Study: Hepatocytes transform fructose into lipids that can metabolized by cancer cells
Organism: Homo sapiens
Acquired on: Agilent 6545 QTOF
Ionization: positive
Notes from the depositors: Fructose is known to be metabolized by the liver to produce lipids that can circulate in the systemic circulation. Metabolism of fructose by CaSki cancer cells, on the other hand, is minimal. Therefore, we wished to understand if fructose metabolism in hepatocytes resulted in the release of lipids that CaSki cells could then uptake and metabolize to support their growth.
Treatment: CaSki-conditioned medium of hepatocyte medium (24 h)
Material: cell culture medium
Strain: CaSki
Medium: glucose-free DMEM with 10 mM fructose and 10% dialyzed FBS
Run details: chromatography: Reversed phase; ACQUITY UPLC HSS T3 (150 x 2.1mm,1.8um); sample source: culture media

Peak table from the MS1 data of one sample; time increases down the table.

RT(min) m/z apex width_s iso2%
10.37 726.0 4.7e2 9 -
10.37 616.0 4.1e2 18 -
10.39 473.4 3.9e2 31 -
10.41 632.8 3.2e2 6 -
10.42 792.8 5.5e2 4 -
10.43 458.4 4.2e2 4 -
10.43 760.5 3.3e2 5 -
10.43 654.8 3.1e2 6 -
10.44 704.0 4.7e2 13 -
10.44 593.9 3.8e2 15 -
10.44 848.5 3.6e2 35 -
10.46 682.8 3.1e2 19 -
10.48 804.5 4.5e2 52 -
10.48 610.8 3.6e2 27 -
10.50 632.8 3.5e2 4 -
10.50 858.7 3.0e2 6 -
10.50 864.5 2.5e2 5 -
10.51 214.9 4.7e2 9 -
10.51 236.9 2.6e2 2 -
10.52 571.9 3.3e2 8 -
10.53 682.0 5.2e2 21 -
10.54 1012.7 3.1e2 28 -
10.55 748.8 5.2e2 3 -
10.57 682.8 3.1e2 9 -
10.58 716.4 3.1e2 12 -
10.59 412.9 4.3e2 2 -
10.63 660.0 5.2e2 17 -
10.63 990.7 3.8e2 61 -
10.64 748.8 4.3e2 6 -
10.64 224.9 3.7e2 13 -
10.64 632.8 3.1e2 6 -
10.68 703.5 4.7e2 23 -
10.70 236.9 3.4e2 15 -
10.73 716.4 3.2e2 11 -
10.74 638.5 4.0e2 8 -
10.75 704.0 3.2e2 13 -
10.78 484.4 3.9e2 10 -
10.80 682.8 4.3e2 13 -
10.81 892.5 4.3e2 25 -
10.82 946.8 4.4e2 44 -
10.82 858.7 3.9e2 15 -
10.86 214.9 3.1e2 3 -
10.86 880.7 2.9e2 4 -
10.88 224.9 3.3e2 3 -
10.88 1034.7 2.9e2 4 -
10.89 716.4 3.4e2 12 -
10.89 632.8 3.4e2 19 -
10.90 549.9 4.1e2 6 -
10.92 594.4 3.6e2 4 -
10.93 434.8 3.9e2 56 -
10.95 682.0 4.2e2 25 -
10.99 1012.7 2.7e2 4 -
11.00 860.7 3.0e2 8 -
11.07 748.8 3.7e2 6 -
11.08 1080.8 2.8e2 5 -
11.11 358.3 3.5e2 4 -
11.12 214.9 3.2e2 8 -
11.12 440.4 3.1e2 6 -
11.14 484.4 3.7e2 22 -
11.14 904.7 3.2e2 13 -
11.14 654.8 2.5e2 9 -
11.15 748.8 4.1e2 3 -
11.15 236.9 3.4e2 23 -
11.16 456.8 3.9e2 50 -
11.17 412.9 4.1e2 42 -
11.18 628.2 4.2e2 5 -
11.18 716.4 3.9e2 10 -
11.20 816.6 3.1e2 8 -
11.20 610.8 2.5e2 8 -
11.21 528.4 4.8e2 126 -
11.21 1036.8 3.6e2 7 -
11.22 748.8 4.7e2 7 -
11.23 704.5 3.0e2 5 -
11.26 760.5 4.7e2 96 -
11.27 892.5 3.6e2 4 -
11.27 1012.7 3.1e2 15 -
11.30 836.8 4.7e2 180 -
11.30 804.5 4.3e2 235 -
11.30 340.4 4.2e2 10 -
11.30 704.5 3.8e2 6 -
11.30 549.9 3.7e2 2 -
11.31 748.8 3.3e2 3 -
11.31 860.7 3.0e2 4 -
11.32 992.7 4.5e2 11 -
11.33 505.9 5.1e2 7 -
11.34 236.9 2.5e2 4 -
11.36 593.9 4.8e2 9 -
11.39 748.8 4.2e2 8 -
11.39 616.0 3.0e2 3 -
11.40 440.4 3.4e2 8 -
11.43 632.8 3.0e2 3 -
11.43 1012.7 2.7e2 6 -
11.44 484.4 4.4e2 21 -
11.44 549.9 3.8e2 5 -
11.45 483.4 5.7e2 9 -
11.45 948.7 5.3e2 8 -
11.45 456.8 4.2e2 8 -
11.45 659.5 4.1e2 5 -
11.45 224.9 4.0e2 15 -
11.45 992.7 2.8e2 3 -
